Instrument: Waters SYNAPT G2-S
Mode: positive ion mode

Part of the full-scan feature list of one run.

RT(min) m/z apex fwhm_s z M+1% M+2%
4.40 160.0755 8.6e3 12 - - -
4.40 830.1237 7.6e3 50 1 32 -
4.40 613.2974 5.6e3 21 1 23 -
4.40 475.1275 4.9e3 21 - - -
4.40 846.0897 2.3e3 45 - - -
4.40 647.1197 1.1e3 17 - - -
4.40 166.0861 1.0e3 21 - - -
4.46 839.0725 6.5e3 55 1 70 29
4.46 388.2049 2.9e3 29 - - -
4.46 533.2841 1.8e3 30 - - -
4.46 515.2544 1.6e3 50 - - -
4.46 493.0189 1.3e3 50 - - -
4.46 421.2207 1.1e3 24 - - -
4.46 431.5297 1.0e3 34 - - -
4.52 440.1028 5.2e3 59 - - -
4.52 245.0586 3.2e3 30 - - -
4.52 604.3004 1.2e3 38 - - -
4.52 376.1967 1.2e3 38 - - -
4.52 466.2250 8.8e2 38 - - -
4.60 639.1996 6.2e3 21 - - -
4.60 271.1154 3.7e3 21 - - -
4.60 374.2075 1.5e3 33 - - -
4.60 315.1077 1.4e3 30 - - -
4.60 235.0596 1.4e3 42 - - -
4.67 457.1095 6.5e3 55 1 26 -
4.67 479.0911 4.6e3 47 1 23 -
4.67 805.4002 4.4e3 22 - - -
4.67 434.4663 4.0e3 55 - - -
4.67 790.0719 4.0e3 17 - - -
4.67 434.7154 3.6e3 38 - - -
4.67 637.3306 2.9e3 17 - - -
4.67 539.2761 2.1e3 38 - - -
4.67 304.1733 2.0e3 33 - - -
4.67 639.3202 1.8e3 47 - - -
4.67 382.2131 1.5e3 33 - - -
4.75 579.2885 6.7e3 30 - - -
4.75 521.2647 6.4e3 17 - - -
4.75 521.5976 2.5e3 63 - - -
4.75 478.7819 2.3e3 17 - - -
4.75 632.8108 1.7e3 30 2 75 -
4.75 528.2653 8.3e2 43 - - -
4.81 647.3181 4.6e3 21 - - -
4.81 519.1119 2.2e3 68 - - -
4.81 428.0352 2.0e3 47 - - -
4.81 490.7456 2.0e3 54 - - -
4.81 114.0917 1.9e3 25 - - -
4.81 214.9171 1.2e3 109 - - -
4.89 421.2168 3.3e3 25 - - -
4.89 537.2733 2.9e3 33 - - -
4.89 568.2882 2.9e3 21 - - -
4.89 492.2583 2.0e3 56 - - -
4.89 508.1033 1.6e3 16 - - -
4.89 476.2451 1.5e3 26 - - -
4.89 646.3060 1.5e3 33 - - -
4.89 532.2708 1.3e3 30 - - -
4.89 478.2518 1.1e3 72 - - -
4.89 391.2063 1.0e3 30 - - -
4.95 279.0925 8.5e3 517 - - -
4.95 229.1542 5.2e3 30 - - -
4.95 116.0710 4.9e3 33 - - -
4.95 514.2884 2.8e3 38 - - -
4.95 415.2251 1.9e3 35 - - -
4.95 646.3160 1.9e3 38 - - -
4.95 268.9099 1.3e3 228 - - -
4.95 458.2302 1.3e3 30 - - -
4.95 645.2885 1.0e3 17 - - -
5.01 464.7747 6.8e3 16 - - -
5.01 551.2991 6.7e3 16 - - -
5.01 637.3266 5.8e3 21 - - -
5.01 647.2605 3.3e3 38 - - -
5.01 573.2754 2.3e3 33 - - -
5.01 562.2920 2.2e3 30 - - -
5.01 129.1024 2.1e3 186 - - -
5.01 635.3263 1.7e3 56 - - -
5.01 151.9224 1.2e3 138 - - -
5.01 558.2853 1.1e3 43 - - -
5.01 556.2536 1.1e3 33 - - -
5.10 741.3448 3.3e3 26 - - -
5.10 657.3241 2.9e3 16 - - -
5.10 423.2299 2.3e3 64 - - -
5.10 646.2860 2.1e3 30 - - -
5.10 622.3282 1.8e3 26 - - -
5.10 436.7425 1.8e3 17 - - -
5.10 525.2762 1.6e3 38 - - -
5.10 668.3319 1.2e3 30 - - -
5.10 431.2282 1.2e3 47 - - -
5.10 568.2982 1.1e3 33 - - -
5.16 648.2928 7.3e3 14 - - -
5.16 641.3201 2.9e3 25 - - -
5.16 536.2754 2.6e3 47 - - -
5.16 696.2998 2.2e3 25 - - -
5.16 567.2702 2.1e3 46 - - -
5.16 500.2639 2.0e3 42 - - -
5.16 464.2480 1.7e3 33 - - -
5.16 668.2999 1.6e3 33 - - -
5.16 439.2344 1.4e3 59 - - -
5.16 538.2657 1.3e3 47 - - -
5.24 153.9959 6.9e3 12 - - -
5.24 462.7380 2.3e3 37 - - -
5.24 543.3021 1.9e3 22 - - -
5.24 225.1097 1.2e3 38 - - -
5.30 641.2999 1.9e3 16 - - -
5.30 565.2898 1.4e3 30 - - -
5.30 577.2954 1.1e3 59 - - -
5.30 592.2749 1.1e3 42 - - -
5.39 658.8336 8.7e3 21 2 72 -
5.39 480.2409 4.4e3 17 - - -
5.39 708.3499 3.9e3 16 - - -
5.39 487.2501 3.6e3 30 - - -
5.39 490.2589 3.4e3 59 - - -
5.39 528.7654 3.3e3 21 - - -
5.39 381.2107 2.4e3 16 - - -
5.39 567.2854 2.0e3 54 - - -
5.39 526.2713 2.0e3 63 - - -
5.39 507.2714 1.7e3 33 - - -
5.39 547.2562 1.6e3 30 - - -
5.39 680.3334 1.6e3 56 - - -
5.39 632.2906 1.6e3 25 - - -
5.39 608.9513 1.5e3 26 3 148 -
5.39 445.2343 1.4e3 51 - - -
5.39 147.0766 1.3e3 92 - - -
5.39 703.3124 9.9e2 33 - - -
5.39 136.9314 9.2e2 47 - - -
5.45 474.7519 4.6e3 16 - - -
5.45 590.3120 3.7e3 38 - - -
5.45 494.2569 2.5e3 51 - - -
5.45 667.3118 1.8e3 35 - - -
5.45 495.2579 1.6e3 67 - - -
5.45 136.0763 1.4e3 118 - - -
5.45 600.2804 1.2e3 47 - - -
5.45 411.7427 1.2e3 17 - - -
5.51 246.1232 6.4e3 16 - - -
5.51 531.2724 5.5e3 21 1 34 -
5.51 590.2997 5.1e3 26 - - -
5.51 503.2587 3.2e3 42 - - -
5.51 520.2650 3.1e3 25 - - -
5.51 662.3382 2.7e3 59 - - -
5.51 541.2865 2.6e3 33 - - -
5.51 590.5468 2.5e3 16 - - -
5.51 491.2432 2.3e3 72 - - -
5.51 588.2931 1.9e3 77 - - -
5.51 551.2753 1.8e3 33 - - -
5.51 643.2837 1.7e3 47 - - -
5.51 645.2913 1.6e3 37 - - -
5.51 605.3025 1.6e3 38 - - -
5.51 839.5222 1.6e3 59 - - -
5.51 537.2604 1.5e3 80 - - -
5.51 545.2755 1.3e3 47 - - -
5.51 583.2837 1.2e3 33 - - -
5.59 582.3003 4.0e3 33 - - -
5.59 409.2134 3.4e3 30 - - -
5.59 516.2735 3.4e3 38 - - -
5.59 406.2147 2.2e3 26 - - -
5.59 580.2932 2.1e3 64 - - -
5.59 600.3009 1.9e3 46 - - -
5.59 584.2775 1.9e3 35 - - -
5.59 167.9171 1.8e3 240 - - -
5.59 492.2409 1.4e3 42 - - -
5.59 507.2606 1.4e3 17 - - -
5.59 531.2575 1.2e3 59 - - -
5.59 213.1229 1.1e3 72 - - -
5.65 511.5171 7.2e3 30 - - -
5.65 553.2557 5.1e3 35 - - -
5.65 511.7693 4.0e3 38 - - -
5.65 603.2464 3.3e3 63 1 41 -
5.65 425.2229 2.7e3 21 - - -
5.65 737.3418 2.5e3 33 - - -
5.65 590.2884 2.1e3 85 - - -
5.65 608.2960 1.9e3 26 - - -
5.65 615.3058 1.9e3 52 - - -
5.65 468.2796 1.9e3 33 - - -
5.65 557.2875 1.7e3 33 - - -
5.65 508.6033 1.4e3 21 - - -
5.65 827.4020 1.4e3 46 - - -
5.74 492.1443 7.7e3 17 - - -
5.74 540.2776 6.2e3 35 2 50 -
5.74 112.9562 3.5e3 368 - - -
5.74 662.3228 2.1e3 33 - - -
5.74 195.9118 1.5e3 259 - - -
5.74 516.0861 1.5e3 30 - - -
5.74 405.2230 1.4e3 98 - - -
5.74 514.2819 1.3e3 35 - - -
5.74 611.2997 1.3e3 46 - - -
5.74 214.9171 1.2e3 59 - - -
5.80 658.3485 5.7e3 12 - - -
5.80 754.3053 2.6e3 26 - - -
5.80 459.2436 1.5e3 33 - - -
5.80 602.2771 1.2e3 33 - - -
5.88 658.8347 7.1e3 21 - - -
5.88 561.2861 5.0e3 17 - - -
5.88 583.2642 3.1e3 25 - - -
5.88 498.2589 3.1e3 26 - - -
5.88 665.3367 3.0e3 42 - - -
5.88 553.2858 2.4e3 38 - - -
5.88 650.3205 2.1e3 26 - - -
5.88 508.1040 2.0e3 59 - - -
5.88 754.0586 1.6e3 30 - - -
5.88 623.3144 1.6e3 42 - - -
5.88 628.3259 1.4e3 37 - - -
5.88 566.1932 1.4e3 21 - - -
5.88 839.0229 1.3e3 59 - - -
5.88 797.3777 1.1e3 26 - - -
5.88 728.3574 1.1e3 42 - - -
5.94 839.0722 4.7e3 16 1 61 -
5.94 824.1072 3.8e3 21 - - -
5.94 420.0393 2.9e3 21 - - -
5.94 839.4042 2.8e3 26 - - -
5.94 497.1141 2.7e3 54 2 55 -
5.94 471.2240 2.6e3 21 - - -
5.94 594.7556 2.5e3 33 - - -
5.94 428.0342 2.3e3 59 - - -
5.94 477.0472 2.2e3 25 - - -
5.94 521.2730 1.9e3 42 - - -
5.94 777.6223 1.7e3 26 - - -
5.94 715.3527 1.5e3 30 - - -
5.94 649.3086 1.1e3 25 - - -
6.00 830.1261 4.5e3 17 - - -
6.00 723.3613 2.8e3 51 - - -
6.00 690.2812 1.9e3 33 - - -
6.00 648.3286 1.5e3 38 - - -
6.00 569.3003 1.4e3 30 - - -
6.09 708.3531 5.0e3 22 - - -
6.09 188.0732 3.9e3 22 - - -
6.09 701.3522 1.7e3 51 - - -
6.09 601.3100 1.7e3 63 - - -
6.09 616.3085 1.5e3 47 - - -
6.09 789.3862 1.4e3 25 - - -
6.09 651.3152 1.2e3 59 - - -
6.09 687.3528 1.1e3 25 - - -
6.15 584.2948 4.1e3 38 - - -
6.15 645.3110 2.5e3 89 - - -
6.15 839.2734 2.2e3 72 - - -
6.15 423.2196 1.9e3 33 - - -
6.15 137.9877 1.6e3 249 - - -
6.15 469.2480 1.4e3 54 - - -
6.15 669.3301 1.4e3 42 - - -
6.15 524.2812 1.2e3 42 - - -
6.15 636.3073 1.1e3 21 - - -
6.23 461.0804 3.2e3 17 - - -
6.23 572.8056 2.8e3 22 2 111 -
6.23 567.2767 2.5e3 21 - - -
6.23 554.2763 2.5e3 42 - - -
6.23 595.2906 1.8e3 21 - - -
6.23 520.2718 1.6e3 56 - - -
6.23 653.3224 1.6e3 30 - - -
6.23 612.3149 1.3e3 17 - - -
6.23 654.3179 1.1e3 30 - - -
6.23 151.9222 1.1e3 47 - - -
6.29 307.0799 5.1e3 63 - - -
6.29 575.2918 2.6e3 42 - - -
6.29 263.1383 2.2e3 63 - - -
6.29 482.2282 1.7e3 38 - - -
6.29 749.3576 1.7e3 51 - - -
6.29 571.2776 1.2e3 42 - - -
6.29 600.2941 1.1e3 30 - - -
6.38 744.3673 2.6e3 35 - - -
6.38 512.7690 2.1e3 51 - - -
6.38 827.3849 2.0e3 37 - - -
6.38 191.9399 1.7e3 241 - - -
6.38 596.2867 1.7e3 43 - - -
6.38 640.2983 1.5e3 67 - - -
6.44 303.1075 4.2e3 52 - - -
6.44 147.0766 3.4e3 59 - - -
6.44 547.2876 2.4e3 30 - - -
6.44 515.2737 2.4e3 47 - - -
6.44 782.0453 2.1e3 26 3 103 -
6.44 662.3149 1.9e3 30 - - -
6.44 670.3197 1.7e3 33 - - -
6.44 676.3391 1.5e3 38 - - -
6.44 638.2916 1.4e3 30 - - -
6.44 762.3740 1.4e3 30 - - -
6.50 215.1251 6.7e3 30 - - -
6.50 581.2824 4.7e3 42 - - -
6.50 632.0632 3.4e3 21 - - -
6.50 832.4002 3.3e3 68 - - -
6.50 844.4076 2.9e3 105 - - -
6.50 632.3094 2.7e3 25 - - -
6.50 561.7923 2.7e3 30 - - -
6.50 676.3226 2.0e3 26 - - -
6.50 587.2910 1.8e3 59 - - -
6.50 631.3002 1.7e3 75 - - -
6.50 558.2760 1.6e3 35 - - -
6.50 775.3791 1.5e3 30 - - -
6.50 531.2666 1.4e3 38 - - -
6.50 791.3638 1.0e3 38 - - -
6.58 639.3379 2.9e3 42 - - -
6.58 646.3216 2.8e3 38 1 42 -
6.58 510.2659 2.6e3 59 - - -
6.58 623.2852 2.5e3 30 - - -
6.58 601.3418 2.3e3 26 - - -
6.58 617.3056 2.3e3 46 - - -
6.58 702.3152 1.7e3 38 - - -
6.58 658.3280 1.6e3 47 - - -
6.58 839.4139 1.4e3 42 - - -
6.58 636.3051 1.3e3 38 - - -
6.58 655.3088 1.3e3 59 - - -
6.64 544.2705 3.0e3 26 - - -
6.64 760.3999 2.9e3 26 - - -
6.64 514.2575 2.7e3 64 - - -
6.64 527.2740 2.1e3 30 - - -
6.64 839.3951 2.1e3 42 - - -
6.64 643.3255 1.7e3 35 - - -
6.64 642.3157 1.5e3 26 - - -
6.64 845.3996 1.4e3 52 - - -
6.73 505.7734 8.4e3 26 2 68 -
6.73 778.6349 4.8e3 12 - - -
6.73 516.7642 3.6e3 22 - - -
6.73 824.1061 2.3e3 25 - - -
6.73 783.3674 2.1e3 51 - - -
6.73 687.3217 2.1e3 30 - - -
6.73 598.3159 1.7e3 54 - - -
6.73 705.3283 1.6e3 30 - - -
6.73 308.0879 1.6e3 21 - - -
6.73 714.3449 1.3e3 52 - - -
6.79 461.2521 7.6e3 25 - - -
6.79 787.1613 6.2e3 33 - - -
6.79 653.2838 3.4e3 35 - - -
6.79 583.2949 2.0e3 52 - - -
6.79 622.3054 1.7e3 25 - - -
6.79 849.4014 1.6e3 33 - - -
6.79 420.0398 1.6e3 21 - - -
6.79 673.3329 1.2e3 38 - - -
6.87 573.0323 6.5e3 25 - - -
6.87 572.7815 6.4e3 17 2 104 -
6.87 458.6278 6.0e3 21 - - -
6.87 540.2719 3.9e3 56 - - -
6.87 763.3652 3.9e3 38 - - -
6.87 840.0741 2.3e3 38 - - -
6.87 692.3265 2.2e3 25 - - -
6.87 573.5329 2.0e3 26 - - -
6.87 349.0720 1.9e3 30 - - -
6.87 301.0742 1.9e3 258 - - -
6.87 704.3408 1.8e3 63 - - -
6.87 843.3895 1.6e3 30 - - -
6.87 611.3131 1.6e3 35 - - -
6.87 752.3531 1.4e3 30 - - -
6.87 709.3318 1.3e3 56 - - -
6.87 848.3935 1.3e3 59 - - -
6.93 630.5219 6.9e3 17 - - -
6.93 519.2695 4.1e3 25 - - -
6.93 616.3158 3.4e3 42 - - -
6.93 620.3131 2.4e3 59 2 92 -
6.93 787.3606 2.2e3 25 - - -
6.93 649.3234 2.1e3 42 - - -
6.93 603.2885 1.8e3 26 - - -
6.93 737.3438 1.8e3 30 - - -
6.93 568.3059 1.8e3 21 - - -
6.93 698.3503 1.6e3 38 - - -
6.93 783.3834 1.5e3 63 - - -
6.93 750.3660 1.5e3 38 - - -
6.93 700.3216 1.4e3 30 - - -
6.93 477.0470 1.3e3 26 - - -
7.00 525.7685 6.8e3 21 2 68 -
7.00 533.2759 6.2e3 35 2 53 -
7.00 631.3196 5.6e3 30 - - -
7.00 621.3142 4.5e3 25 - - -
7.00 663.3374 4.5e3 35 - - -
7.00 619.6596 3.2e3 25 - - -
7.00 130.9666 2.6e3 365 - - -
7.00 593.3030 2.5e3 26 - - -
7.00 636.3235 2.5e3 30 - - -
7.00 683.3342 2.1e3 42 - - -
7.00 563.2835 2.1e3 68 - - -
7.00 818.3918 2.0e3 47 - - -
7.00 580.2862 2.0e3 54 - - -
7.00 648.3268 2.0e3 63 - - -
7.00 577.2958 1.7e3 51 - - -
7.00 583.3046 1.6e3 30 - - -
7.00 799.3896 1.5e3 42 - - -
7.00 139.9881 1.2e3 232 - - -
7.08 190.9330 5.2e3 368 - - -
7.08 600.3140 3.1e3 26 - - -
7.08 699.3546 2.4e3 30 - - -
7.08 701.3300 2.4e3 35 - - -
7.08 730.3598 2.3e3 33 - - -
7.08 696.3356 2.1e3 38 - - -
7.08 749.3720 1.9e3 63 - - -
7.08 574.3039 1.8e3 25 - - -
7.08 698.3339 1.7e3 25 - - -
7.14 596.3065 3.9e3 81 1 45 -
7.14 620.9912 3.2e3 17 - - -
7.14 791.3747 3.0e3 30 1 70 -
7.14 615.3144 2.3e3 47 - - -
7.14 590.2991 2.1e3 17 - - -
7.14 645.3083 2.0e3 17 - - -
7.14 688.3295 1.9e3 26 - - -
7.14 556.2864 1.3e3 35 - - -
7.14 695.3475 1.2e3 26 - - -
7.22 709.3734 5.6e3 25 - - -
7.22 793.3784 5.0e3 42 - - -
7.22 113.9639 4.3e3 373 - - -
7.22 712.3630 3.9e3 42 - - -
7.22 731.3517 3.2e3 21 - - -
7.22 792.9728 3.1e3 21 - - -
7.22 724.3618 3.0e3 39 1 61 -
7.22 697.3421 2.9e3 39 - - -
7.22 639.3063 2.7e3 72 - - -
7.22 639.8169 2.4e3 26 - - -
7.22 774.3735 2.3e3 42 - - -
7.22 727.3289 2.2e3 30 - - -
